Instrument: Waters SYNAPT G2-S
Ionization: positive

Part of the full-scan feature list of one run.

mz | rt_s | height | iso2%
142.984 | 502 | 3.0e2 | -
132.056 | 502 | 2.5e2 | -
101.966 | 502 | 2.2e2 | -
289.154 | 507 | 2.6e3 | -
326.378 | 507 | 1.3e3 | -
302.080 | 507 | 2.7e2 | -
315.178 | 507 | 1.9e2 | -
235.170 | 510 | 1.5e3 | -
263.198 | 510 | 1.4e3 | -
160.099 | 510 | 1.5e2 | -
133.064 | 515 | 1.4e3 | -
385.178 | 515 | 9.2e2 | -
229.156 | 515 | 3.9e2 | -
335.220 | 518 | 3.5e3 | -
124.965 | 518 | 1.5e3 | -
351.194 | 518 | 4.8e2 | -
277.180 | 518 | 3.6e2 | -
143.981 | 518 | 3.5e2 | -
580.671 | 522 | 2.9e3 | -
395.240 | 522 | 1.3e3 | -
638.385 | 522 | 1.3e3 | -
230.249 | 522 | 4.5e2 | -
247.166 | 522 | 2.3e2 | -
566.329 | 527 | 3.0e3 | -
478.279 | 527 | 2.1e3 | -
149.024 | 527 | 1.7e3 | -
277.214 | 527 | 1.4e3 | -
279.193 | 527 | 9.4e2 | -
517.296 | 527 | 7.3e2 | -
713.908 | 530 | 2.2e3 | -
667.406 | 530 | 1.5e3 | -
603.342 | 530 | 1.3e3 | -
100.511 | 530 | 7.3e2 | -
508.384 | 530 | 7.3e2 | -
126.960 | 530 | 7.2e2 | -
349.235 | 530 | 6.8e2 | -
165.992 | 530 | 5.3e2 | -
174.091 | 530 | 3.8e2 | -
361.235 | 530 | 3.2e2 | -
581.330 | 535 | 1.0e3 | -
544.321 | 535 | 8.0e2 | -
133.086 | 535 | 5.7e2 | -
383.183 | 538 | 5.3e2 | -
678.480 | 543 | 2.3e3 | -
313.214 | 543 | 2.2e3 | -
291.230 | 543 | 1.5e3 | -
550.428 | 543 | 1.2e3 | -
271.187 | 547 | 2.8e2 | -
366.240 | 550 | 2.0e3 | -
311.220 | 550 | 1.5e3 | -
381.260 | 550 | 3.1e2 | -
228.233 | 555 | 1.9e3 | -
399.214 | 555 | 1.1e3 | -
315.229 | 555 | 5.1e2 | -
575.412 | 555 | 4.6e2 | -
307.189 | 555 | 3.7e2 | -
181.072 | 555 | 3.2e2 | -
517.370 | 559 | 1.6e3 | -
623.377 | 559 | 1.6e3 | -
677.481 | 559 | 1.4e3 | -
579.350 | 559 | 9.7e2 | -
467.309 | 559 | 6.1e2 | -
399.272 | 559 | 5.6e2 | -
145.105 | 559 | 4.4e2 | -
445.294 | 559 | 3.8e2 | -
293.172 | 559 | 3.5e2 | -
385.293 | 563 | 3.2e3 | -
491.297 | 563 | 3.1e3 | -
447.271 | 563 | 2.8e3 | -
429.319 | 563 | 1.6e3 | -
473.345 | 563 | 1.1e3 | -
443.298 | 563 | 4.9e2 | -
128.955 | 563 | 2.4e2 | -
284.814 | 563 | 2.2e2 | -
187.127 | 567 | 1.1e3 | -
156.042 | 567 | 7.1e2 | -
622.472 | 567 | 6.8e2 | -
160.097 | 567 | 6.2e2 | -
321.241 | 567 | 5.8e2 | -
164.931 | 567 | 4.6e2 | -
178.124 | 567 | 4.1e2 | -
171.119 | 567 | 3.1e2 | -
489.195 | 567 | 2.6e2 | -
373.233 | 572 | 2.6e3 | -
319.261 | 572 | 8.4e2 | -
216.837 | 572 | 8.3e2 | -
207.111 | 572 | 7.8e2 | -
441.297 | 572 | 7.3e2 | -
268.851 | 572 | 7.3e2 | -
236.998 | 572 | 6.2e2 | -
136.049 | 572 | 6.1e2 | -
185.890 | 572 | 4.2e2 | -
591.388 | 572 | 4.0e2 | -
103.076 | 572 | 3.9e2 | -
398.241 | 572 | 3.7e2 | -
355.243 | 572 | 3.4e2 | -
409.290 | 572 | 3.0e2 | -
166.085 | 575 | 2.4e3 | -
371.256 | 575 | 2.4e3 | -
114.067 | 575 | 1.9e3 | -
663.463 | 575 | 1.1e3 | -
427.302 | 575 | 1.1e3 | -
137.072 | 575 | 7.4e2 | -
595.344 | 575 | 7.0e2 | -
258.821 | 575 | 6.5e2 | -
138.055 | 575 | 6.4e2 | -
345.240 | 575 | 5.1e2 | -
391.282 | 575 | 5.0e2 | -
382.316 | 575 | 4.3e2 | -
365.105 | 575 | 4.0e2 | -
437.204 | 575 | 3.3e2 | -
180.904 | 575 | 3.3e2 | -
359.200 | 575 | 3.3e2 | -
132.988 | 575 | 3.1e2 | -
147.093 | 575 | 2.6e2 | -
274.097 | 575 | 2.0e2 | -
282.280 | 579 | 2.1e3 | -
425.288 | 579 | 1.8e3 | -
427.245 | 579 | 1.4e3 | -
229.105 | 579 | 4.8e2 | -
376.219 | 579 | 2.6e2 | -
369.261 | 583 | 1.7e3 | -
185.115 | 583 | 8.1e2 | -
350.254 | 583 | 5.5e2 | -
471.329 | 583 | 5.4e2 | -
157.085 | 583 | 5.3e2 | -
204.125 | 583 | 3.6e2 | -
267.122 | 583 | 2.5e2 | -
184.889 | 587 | 2.6e3 | -
250.178 | 587 | 2.2e3 | -
200.863 | 587 | 1.5e3 | -
282.222 | 587 | 1.5e3 | -
266.174 | 587 | 1.4e3 | -
362.303 | 587 | 9.9e2 | -
481.314 | 587 | 8.0e2 | -
201.111 | 587 | 5.5e2 | -
515.355 | 587 | 4.9e2 | -
242.849 | 587 | 4.2e2 | -
274.172 | 587 | 4.2e2 | -
488.871 | 587 | 2.8e2 | -
151.087 | 592 | 4.0e2 | -
167.119 | 592 | 4.0e2 | -
779.147 | 592 | 3.1e2 | -
530.848 | 592 | 2.9e2 | -
388.393 | 592 | 2.9e2 | -
257.100 | 592 | 2.2e2 | -
501.376 | 595 | 2.8e3 | -
413.326 | 595 | 1.2e3 | -
457.349 | 595 | 1.0e3 | -
252.876 | 595 | 7.8e2 | -
359.105 | 595 | 5.6e2 | -
557.093 | 595 | 3.3e2 | -
232.810 | 595 | 3.3e2 | -
338.340 | 595 | 3.3e2 | -
400.217 | 595 | 2.4e2 | -
291.156 | 595 | 2.4e2 | -
429.243 | 600 | 8.4e2 | -
336.838 | 600 | 6.0e2 | -
846.695 | 600 | 6.0e2 | -
220.112 | 600 | 5.5e2 | -
241.178 | 600 | 4.4e2 | -
193.133 | 600 | 4.3e2 | -
665.299 | 600 | 4.2e2 | -
445.168 | 600 | 3.7e2 | -
221.163 | 600 | 3.5e2 | -
404.825 | 600 | 3.0e2 | -
517.333 | 600 | 2.5e2 | -
301.075 | 604 | 1.6e3 | -
327.101 | 604 | 1.5e3 | -
466.319 | 604 | 1.3e3 | -
174.128 | 604 | 1.2e3 | -
236.168 | 604 | 1.0e3 | -
289.125 | 604 | 7.8e2 | -
218.109 | 604 | 7.2e2 | -
176.119 | 604 | 7.2e2 | -
377.210 | 604 | 5.4e2 | -
373.219 | 604 | 5.0e2 | -
333.152 | 604 | 4.8e2 | -
719.541 | 604 | 4.4e2 | -
343.073 | 604 | 4.2e2 | -
430.388 | 604 | 4.2e2 | -
104.071 | 604 | 4.2e2 | -
280.097 | 604 | 4.2e2 | -
359.205 | 604 | 4.2e2 | -
229.157 | 604 | 3.9e2 | -
299.110 | 604 | 3.6e2 | -
343.173 | 604 | 3.2e2 | -
329.159 | 604 | 2.9e2 | -
311.127 | 607 | 3.6e3 | -
273.095 | 607 | 1.8e3 | -
261.110 | 607 | 1.6e3 | -
549.411 | 607 | 9.7e2 | -
343.132 | 607 | 9.7e2 | -
379.114 | 607 | 4.8e2 | -
293.173 | 607 | 4.6e2 | -
122.072 | 607 | 2.9e2 | -
259.094 | 607 | 2.9e2 | -
401.145 | 607 | 2.9e2 | -
347.132 | 607 | 2.9e2 | -
478.834 | 607 | 2.8e2 | -
